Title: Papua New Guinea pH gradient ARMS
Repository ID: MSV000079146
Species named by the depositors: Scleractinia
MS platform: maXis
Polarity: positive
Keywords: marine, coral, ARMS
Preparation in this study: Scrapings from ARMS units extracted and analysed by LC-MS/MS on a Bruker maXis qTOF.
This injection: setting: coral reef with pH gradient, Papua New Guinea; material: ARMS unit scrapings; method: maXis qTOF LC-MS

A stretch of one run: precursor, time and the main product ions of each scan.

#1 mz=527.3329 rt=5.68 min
'134.0950' '9' / '168.0443' '11' / '228.9737' '10' / '271.1617' '15' / '302.0084' '9' / '310.9940' '12' / '314.1467' '10' / '359.1529' '10' / '365.1140' '12' / '447.1238' '9' / '507.3090' '17' / '508.3081' '9' / '525.3228' '31' / '527.3356' '100'

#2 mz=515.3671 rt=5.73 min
'104.1110' '6' / '127.0731' '5' / '203.1715' '5' / '259.0694' '7' / '277.1655' '5' / '341.0864' '6' / '345.2452' '6' / '374.2329' '5' / '399.1872' '5' / '452.0279' '6' / '495.3400' '10' / '498.4099' '6' / '513.3574' '41' / '515.3712' '100'

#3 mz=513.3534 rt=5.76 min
'184.0732' '8' / '211.0766' '5' / '217.1013' '5' / '295.7233' '5' / '311.2616' '5' / '324.1664' '5' / '349.1949' '5' / '355.1031' '5' / '386.6860' '6' / '449.1513' '5' / '453.3006' '18' / '454.3113' '6' / '511.3480' '10' / '513.3549' '100'

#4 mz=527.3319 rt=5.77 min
'105.0309' '19' / '128.0352' '19' / '223.0592' '18' / '262.1507' '18' / '263.1280' '23' / '277.9753' '19' / '291.1924' '20' / '312.9965' '18' / '342.0541' '18' / '396.2862' '18' / '410.1207' '18' / '507.3115' '19' / '525.3202' '100' / '527.3292' '65'

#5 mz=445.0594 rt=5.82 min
'158.0841' '16' / '175.1478' '9' / '177.1367' '9' / '183.0630' '9' / '185.0388' '29' / '205.1957' '10' / '303.0326' '12' / '342.1816' '10' / '347.0899' '33' / '348.1051' '10' / '365.1007' '100' / '366.1108' '9' / '366.2933' '17' / '407.1702' '10'

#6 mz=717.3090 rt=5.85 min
'149.1348' '17' / '335.1986' '13' / '347.0944' '25' / '365.1055' '100' / '366.1107' '12' / '430.0418' '13' / '441.1068' '10' / '445.0511' '14' / '538.8495' '11' / '587.2622' '12' / '637.3582' '52' / '638.3654' '54' / '639.3501' '14' / '639.3631' '11'

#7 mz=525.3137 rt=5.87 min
'158.9609' '68' / '177.1587' '70' / '261.0243' '73' / '286.1948' '74' / '320.0092' '75' / '370.2096' '75' / '374.2682' '75' / '387.2110' '69' / '389.2540' '73' / '409.0175' '80' / '427.2112' '86' / '440.2002' '80' / '483.2480' '81' / '523.3178' '100'

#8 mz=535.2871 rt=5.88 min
'131.0886' '8' / '133.1060' '8' / '145.0975' '9' / '186.1407' '8' / '271.2112' '9' / '323.1886' '9' / '349.1090' '10' / '359.2175' '8' / '383.2182' '10' / '404.7934' '8' / '419.1044' '9' / '499.3833' '10' / '532.3336' '8' / '535.2856' '100'

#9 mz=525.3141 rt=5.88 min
'132.0016' '5' / '162.0239' '5' / '194.9309' '5' / '213.1662' '5' / '229.2271' '5' / '252.9681' '5' / '272.0673' '6' / '275.1618' '6' / '284.0905' '5' / '303.1097' '7' / '385.0945' '5' / '507.1608' '5' / '507.2888' '5' / '525.3179' '100'

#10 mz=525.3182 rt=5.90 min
'155.0655' '10' / '166.1307' '9' / '209.0775' '8' / '254.9251' '7' / '257.1606' '13' / '269.1308' '7' / '285.0676' '8' / '337.1979' '7' / '356.2026' '8' / '375.1846' '9' / '379.8985' '8' / '434.2156' '9' / '464.3178' '8' / '525.3153' '100'

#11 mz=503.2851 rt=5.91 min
'93.0695' '40' / '104.1067' '42' / '109.1027' '38' / '121.0978' '37' / '125.0977' '47' / '135.1174' '40' / '147.1157' '40' / '161.1369' '39' / '189.1605' '46' / '225.1655' '35' / '442.2422' '35' / '445.2367' '100' / '501.3156' '42' / '501.3879' '73'

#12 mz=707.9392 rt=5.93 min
'222.1805' '13' / '277.1567' '15' / '286.1511' '13' / '359.2172' '29' / '502.8416' '13' / '507.1574' '13' / '574.3489' '13' / '591.4011' '15' / '600.7660' '16' / '623.8865' '13' / '656.4225' '17' / '688.4517' '100' / '689.4508' '67' / '690.4506' '17'

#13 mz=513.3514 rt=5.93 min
'173.0741' '6' / '216.1847' '6' / '224.1248' '7' / '246.9871' '6' / '277.1701' '11' / '280.1750' '11' / '355.2010' '6' / '365.1685' '8' / '371.2200' '7' / '432.2072' '7' / '455.1357' '7' / '487.3430' '7' / '511.3264' '27' / '513.3531' '100'

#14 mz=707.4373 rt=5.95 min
'261.1286' '31' / '369.1879' '20' / '395.1740' '23' / '397.3570' '22' / '471.2831' '20' / '505.8494' '20' / '515.1664' '22' / '577.3691' '24' / '591.4008' '21' / '622.8181' '20' / '688.4564' '100' / '689.4529' '87' / '690.4615' '38' / '707.4455' '70'

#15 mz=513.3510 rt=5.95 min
'104.1071' '25' / '159.1165' '16' / '171.1134' '16' / '176.0928' '15' / '210.0926' '16' / '235.1714' '15' / '298.1812' '16' / '470.3331' '18' / '510.2770' '19' / '511.2796' '48' / '511.2925' '25' / '511.3114' '21' / '511.3456' '45' / '513.3525' '100'

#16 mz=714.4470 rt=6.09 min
'226.9514' '19' / '263.1079' '16' / '282.2080' '17' / '433.1578' '18' / '522.7723' '21' / '530.6466' '21' / '584.4230' '18' / '593.3818' '16' / '607.7792' '22' / '688.4524' '100' / '689.4526' '66' / '690.4669' '25' / '711.4114' '18' / '714.4526' '31'

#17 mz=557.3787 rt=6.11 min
'110.1019' '11' / '158.9585' '9' / '173.1316' '9' / '196.0386' '9' / '288.9215' '13' / '332.2572' '10' / '334.1317' '10' / '357.2178' '10' / '404.2136' '9' / '409.7059' '9' / '497.3479' '11' / '498.9972' '9' / '555.3618' '20' / '557.3813' '100'

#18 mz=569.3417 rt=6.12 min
'104.1062' '20' / '158.9608' '10' / '171.0846' '10' / '184.0704' '28' / '347.1674' '10' / '395.2767' '10' / '443.2531' '10' / '487.0572' '10' / '501.0220' '13' / '509.3216' '27' / '512.3310' '10' / '529.3596' '14' / '567.3309' '16' / '569.3492' '100'

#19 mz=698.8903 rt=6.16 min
'109.1012' '28' / '165.1248' '28' / '189.1615' '23' / '191.1773' '66' / '193.1551' '27' / '207.1728' '23' / '313.2519' '37' / '331.2560' '25' / '423.3643' '100' / '441.3731' '98' / '575.3546' '29' / '597.3496' '37' / '598.3522' '25' / '698.8986' '31'

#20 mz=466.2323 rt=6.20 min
'110.1498' '4' / '204.8885' '3' / '233.0880' '3' / '234.1457' '96' / '235.1479' '9' / '236.1503' '3' / '245.9555' '3' / '255.0744' '5' / '271.2408' '3' / '290.1776' '3' / '312.1222' '3' / '448.2318' '4' / '450.2188' '3' / '466.2332' '100'

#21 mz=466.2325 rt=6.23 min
'146.9785' '11' / '156.0388' '10' / '165.0631' '11' / '206.1901' '11' / '208.1006' '12' / '234.1436' '100' / '235.1502' '24' / '262.9283' '13' / '362.7311' '10' / '396.8694' '11' / '424.4762' '10' / '448.2239' '11' / '449.2702' '10' / '466.2324' '82'

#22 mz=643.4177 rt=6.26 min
'134.9959' '14' / '137.0547' '14' / '158.9612' '16' / '167.0637' '15' / '174.0943' '15' / '215.0861' '14' / '226.8836' '16' / '354.9428' '15' / '367.1031' '14' / '385.1349' '14' / '577.2482' '15' / '578.2550' '17' / '641.4013' '15' / '643.4248' '100'

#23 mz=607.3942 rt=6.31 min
'119.0882' '8' / '125.0308' '8' / '157.0992' '9' / '158.9645' '8' / '185.0452' '8' / '253.1263' '8' / '261.1362' '12' / '295.2063' '8' / '315.1918' '100' / '316.1990' '13' / '337.1790' '15' / '347.1519' '9' / '525.3148' '16' / '562.1192' '9'

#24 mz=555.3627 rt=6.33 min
'104.1051' '5' / '147.0147' '4' / '163.1459' '5' / '165.0784' '5' / '184.0754' '7' / '190.1265' '5' / '254.1222' '5' / '313.2737' '7' / '345.2310' '4' / '358.1516' '5' / '423.1446' '4' / '484.2069' '5' / '495.3524' '12' / '555.3678' '100'

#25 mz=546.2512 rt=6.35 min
'104.1067' '7' / '151.0648' '3' / '173.0820' '3' / '297.2692' '2' / '339.2873' '5' / '390.0005' '2' / '410.2543' '2' / '448.2148' '5' / '485.2657' '16' / '486.2637' '3' / '487.2653' '3' / '525.3119' '2' / '544.3162' '2' / '546.2549' '100'

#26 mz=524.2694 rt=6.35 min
'99.0457' '11' / '104.1075' '34' / '124.9991' '6' / '166.0597' '11' / '184.0728' '100' / '185.0815' '9' / '236.1497' '10' / '258.1107' '6' / '426.2379' '19' / '427.2350' '7' / '428.2295' '15' / '486.2717' '6' / '504.3511' '9' / '522.3647' '15'

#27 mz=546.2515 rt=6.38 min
'104.1075' '36' / '146.9814' '15' / '211.1091' '6' / '339.2882' '8' / '342.2504' '6' / '355.2469' '6' / '444.1789' '8' / '448.2233' '7' / '485.2644' '71' / '486.2702' '39' / '489.2177' '6' / '543.4084' '7' / '544.3369' '10' / '546.2560' '100'

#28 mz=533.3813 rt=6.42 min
'127.1093' '41' / '145.0960' '39' / '149.0925' '46' / '163.1112' '44' / '173.1322' '70' / '185.1292' '36' / '191.1433' '47' / '201.1578' '54' / '219.1720' '41' / '245.1850' '46' / '297.2172' '51' / '351.2633' '46' / '365.2816' '44' / '437.3446' '100'

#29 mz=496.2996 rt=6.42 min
'99.0448' '11' / '104.1058' '14' / '145.1004' '13' / '194.0454' '10' / '217.1009' '9' / '298.1723' '14' / '299.1483' '10' / '325.2657' '9' / '326.2618' '10' / '339.1006' '9' / '363.1546' '9' / '478.2853' '10' / '493.2942' '9' / '496.3036' '100'

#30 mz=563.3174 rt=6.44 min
'174.1388' '5' / '189.1591' '6' / '202.1662' '6' / '220.9330' '7' / '222.0590' '7' / '260.1475' '7' / '300.1277' '7' / '309.1450' '6' / '393.3053' '6' / '401.3185' '6' / '402.2799' '6' / '530.4426' '8' / '561.3923' '6' / '563.3221' '100'

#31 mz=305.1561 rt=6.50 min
'121.1004' '16' / '132.0888' '16' / '167.1084' '12' / '169.0978' '15' / '173.1305' '22' / '177.1640' '13' / '189.1617' '18' / '237.1202' '19' / '238.1350' '14' / '246.1257' '27' / '253.1292' '21' / '266.1716' '12' / '303.2251' '13' / '305.1537' '100'

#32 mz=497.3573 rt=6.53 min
'104.1062' '20' / '105.1094' '7' / '158.9615' '11' / '184.0695' '16' / '221.9305' '7' / '255.1249' '8' / '311.1451' '7' / '328.2361' '10' / '329.2306' '7' / '329.2543' '8' / '342.0645' '7' / '437.3140' '8' / '495.3510' '24' / '497.3598' '100'

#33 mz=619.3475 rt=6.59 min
'107.9639' '15' / '152.0794' '13' / '262.9254' '23' / '277.8998' '17' / '304.1793' '19' / '314.1272' '13' / '426.9365' '13' / '433.3052' '15' / '449.0852' '13' / '483.3453' '17' / '559.3119' '15' / '578.9446' '16' / '599.2851' '13' / '619.3500' '100'

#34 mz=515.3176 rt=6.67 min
'115.0363' '9' / '173.0821' '11' / '252.1433' '21' / '313.1114' '10' / '353.2049' '9' / '363.1900' '9' / '371.2599' '10' / '379.0658' '9' / '417.2701' '9' / '447.3109' '10' / '459.2880' '12' / '465.1555' '9' / '513.3493' '14' / '515.3223' '100'

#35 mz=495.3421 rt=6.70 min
'128.0620' '4' / '160.0866' '5' / '184.0699' '5' / '191.1012' '4' / '240.1009' '5' / '327.2274' '87' / '328.2328' '18' / '330.2389' '4' / '355.2231' '13' / '356.2307' '8' / '393.2717' '10' / '411.2839' '33' / '412.2894' '6' / '495.3431' '100'

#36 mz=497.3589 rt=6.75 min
'104.1069' '6' / '176.1126' '4' / '236.1460' '7' / '259.1636' '4' / '327.2274' '12' / '328.2201' '4' / '356.2151' '3' / '367.8533' '3' / '411.2869' '4' / '411.3203' '3' / '412.2952' '3' / '495.2517' '3' / '495.3440' '12' / '497.3594' '100'

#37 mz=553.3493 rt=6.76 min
'129.0819' '16' / '131.0839' '16' / '141.0671' '25' / '147.0769' '25' / '210.1258' '20' / '253.1324' '16' / '286.3176' '18' / '311.1415' '18' / '357.2281' '17' / '407.2310' '15' / '493.3208' '15' / '495.3382' '21' / '551.3434' '25' / '553.3478' '100'

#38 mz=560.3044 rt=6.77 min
'157.1008' '7' / '169.0993' '9' / '209.1296' '7' / '211.1444' '14' / '271.1661' '17' / '289.1566' '9' / '291.1325' '41' / '292.1358' '8' / '293.1474' '26' / '309.1137' '100' / '310.1142' '32' / '311.1160' '7' / '327.1260' '28' / '328.1256' '18'

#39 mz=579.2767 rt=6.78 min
'273.1078' '2' / '293.1411' '2' / '307.0945' '2' / '309.1133' '100' / '310.1163' '29' / '311.1135' '3' / '311.1308' '3' / '311.1466' '4' / '313.1130' '8' / '315.1304' '9' / '327.1241' '34' / '328.1261' '8' / '329.1601' '3' / '497.3491' '2'

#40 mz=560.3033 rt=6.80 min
'143.0902' '23' / '197.0909' '15' / '209.1313' '25' / '288.9083' '16' / '289.1497' '18' / '291.1338' '100' / '292.1394' '21' / '293.1451' '44' / '294.1535' '18' / '309.1135' '74' / '311.1299' '17' / '327.1291' '25' / '328.1364' '16' / '479.2708' '16'

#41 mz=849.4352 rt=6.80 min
'171.1150' '2' / '277.2975' '2' / '309.1142' '100' / '310.1179' '23' / '311.1338' '9' / '313.1118' '6' / '314.1333' '4' / '325.1109' '5' / '327.1262' '25' / '328.1259' '12' / '344.1241' '4' / '373.2360' '6' / '580.2688' '3' / '783.2199' '3'

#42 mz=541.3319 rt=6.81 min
'91.0567' '9' / '113.0616' '9' / '151.1108' '10' / '157.1017' '13' / '201.9930' '17' / '209.1249' '10' / '211.1485' '10' / '262.1664' '10' / '270.3132' '16' / '305.1547' '11' / '331.1873' '9' / '364.2136' '9' / '390.2236' '14' / '541.3343' '100'

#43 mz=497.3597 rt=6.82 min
'205.0024' '9' / '228.2256' '9' / '253.0915' '9' / '315.2308' '8' / '327.2417' '13' / '327.2765' '8' / '330.2788' '9' / '346.2336' '8' / '356.2286' '8' / '387.1005' '9' / '495.2992' '8' / '495.3408' '29' / '495.4195' '9' / '497.3582' '100'

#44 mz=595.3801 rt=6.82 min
'225.1235' '15' / '232.1439' '12' / '243.0085' '16' / '253.1326' '12' / '277.1825' '13' / '301.1343' '16' / '305.9157' '14' / '309.1180' '13' / '315.1310' '26' / '322.1588' '13' / '323.2469' '13' / '479.1955' '18' / '593.3994' '16' / '595.3850' '100'

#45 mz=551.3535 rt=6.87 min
'158.9633' '16' / '164.0773' '20' / '184.0712' '23' / '187.1115' '17' / '194.9366' '15' / '233.1277' '16' / '266.9089' '18' / '481.3114' '15' / '488.3007' '16' / '495.3493' '19' / '540.4579' '15' / '546.9128' '19' / '549.3383' '29' / '551.3575' '100'

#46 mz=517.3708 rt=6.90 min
'104.1088' '18' / '132.0976' '15' / '133.0623' '20' / '158.9655' '15' / '185.0804' '20' / '222.9280' '15' / '261.0879' '18' / '315.2024' '17' / '319.2647' '16' / '355.0950' '18' / '373.2707' '19' / '375.1031' '17' / '467.2250' '16' / '517.3745' '100'

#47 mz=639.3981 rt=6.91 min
'226.9454' '12' / '255.9232' '13' / '289.2320' '11' / '295.1478' '12' / '316.1428' '13' / '365.2242' '12' / '373.1473' '12' / '374.2400' '13' / '455.3760' '14' / '537.2964' '12' / '595.1137' '12' / '601.2662' '11' / '621.3920' '12' / '639.4006' '100'

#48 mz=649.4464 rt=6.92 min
'180.1133' '10' / '181.1404' '12' / '184.0689' '10' / '287.0766' '12' / '289.1463' '11' / '331.2014' '13' / '345.2777' '11' / '402.1703' '10' / '478.1194' '14' / '571.3954' '12' / '612.3309' '12' / '625.2967' '11' / '647.4210' '11' / '649.4507' '100'

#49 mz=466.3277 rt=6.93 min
'107.9695' '13' / '155.0070' '14' / '187.0701' '14' / '202.1596' '14' / '221.9483' '13' / '239.0779' '15' / '262.9400' '14' / '294.3138' '100' / '295.3205' '23' / '312.3334' '22' / '313.3252' '19' / '363.3135' '16' / '389.2525' '15' / '464.3126' '16'

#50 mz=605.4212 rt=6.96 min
'95.0845' '20' / '132.0519' '20' / '161.0526' '17' / '205.1195' '18' / '295.0970' '18' / '302.0884' '17' / '307.2400' '19' / '315.1290' '46' / '325.1342' '18' / '449.1711' '17' / '453.2218' '16' / '549.3118' '16' / '560.1677' '18' / '605.4261' '100'

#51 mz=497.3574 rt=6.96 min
'150.0681' '18' / '159.1162' '17' / '168.0910' '17' / '169.0833' '29' / '191.1015' '22' / '192.1015' '17' / '226.9507' '19' / '329.2309' '17' / '345.2450' '17' / '355.0315' '18' / '417.7528' '21' / '478.3321' '17' / '495.3427' '40' / '497.3597' '100'

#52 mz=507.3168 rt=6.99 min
'104.1085' '43' / '168.0784' '12' / '175.0739' '11' / '184.0743' '17' / '190.1037' '13' / '201.0950' '14' / '213.1608' '12' / '240.1015' '11' / '240.1971' '11' / '249.1436' '11' / '338.3045' '12' / '463.3211' '11' / '488.3408' '12' / '507.3114' '100'

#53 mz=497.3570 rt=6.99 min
'163.0772' '15' / '194.0487' '16' / '194.1235' '13' / '226.9465' '22' / '263.1508' '13' / '273.2246' '13' / '324.6578' '16' / '337.2130' '13' / '377.0572' '15' / '380.1629' '13' / '442.7929' '14' / '495.3488' '27' / '495.8460' '16' / '497.3632' '100'

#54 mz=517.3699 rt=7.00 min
'122.1067' '9' / '123.1182' '10' / '153.0527' '11' / '177.0191' '11' / '226.9464' '8' / '315.1311' '10' / '351.7738' '9' / '355.0700' '8' / '403.1585' '9' / '453.3121' '10' / '477.3091' '10' / '478.3087' '9' / '503.1320' '10' / '517.3744' '100'

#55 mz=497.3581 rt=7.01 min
'114.0906' '17' / '123.1160' '16' / '150.0709' '19' / '163.1460' '15' / '165.1271' '15' / '173.0742' '16' / '343.2741' '15' / '345.2448' '27' / '347.2346' '15' / '407.3653' '17' / '478.2739' '16' / '495.2973' '20' / '495.3442' '100' / '497.3596' '92'

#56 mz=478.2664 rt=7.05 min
'105.0677' '13' / '173.0792' '13' / '179.0417' '12' / '187.1442' '14' / '193.1292' '12' / '219.2061' '13' / '393.2391' '14' / '394.2407' '12' / '419.2614' '12' / '442.2966' '100' / '443.2908' '36' / '458.1634' '14' / '475.7956' '14' / '478.2639' '21'

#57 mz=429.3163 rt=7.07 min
'121.0685' '15' / '158.9715' '17' / '179.1402' '19' / '201.1260' '15' / '217.1923' '14' / '229.0647' '13' / '239.1217' '14' / '249.2220' '18' / '284.1412' '12' / '312.2994' '18' / '313.2029' '14' / '369.1992' '12' / '383.1915' '13' / '429.3182' '100'

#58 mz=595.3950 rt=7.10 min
'142.9407' '12' / '237.0704' '13' / '238.9094' '13' / '301.1452' '13' / '317.1461' '10' / '324.1343' '11' / '327.1078' '13' / '340.8737' '10' / '413.4689' '13' / '537.3580' '18' / '539.3575' '12' / '551.2501' '10' / '583.8956' '13' / '595.3977' '100'

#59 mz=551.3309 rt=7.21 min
'131.0679' '6' / '152.0589' '6' / '202.1343' '5' / '245.1536' '6' / '263.1338' '5' / '293.2090' '10' / '307.1733' '6' / '339.1910' '9' / '381.1712' '5' / '400.1614' '5' / '483.3401' '6' / '491.3128' '33' / '492.3190' '22' / '551.3306' '100'

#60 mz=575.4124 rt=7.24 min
'109.1011' '21' / '226.9493' '17' / '235.1348' '19' / '304.9088' '19' / '305.1125' '38' / '306.1497' '15' / '319.1839' '17' / '323.0069' '25' / '433.1719' '16' / '511.1452' '18' / '518.3878' '18' / '528.1301' '19' / '539.3903' '16' / '575.4187' '100'
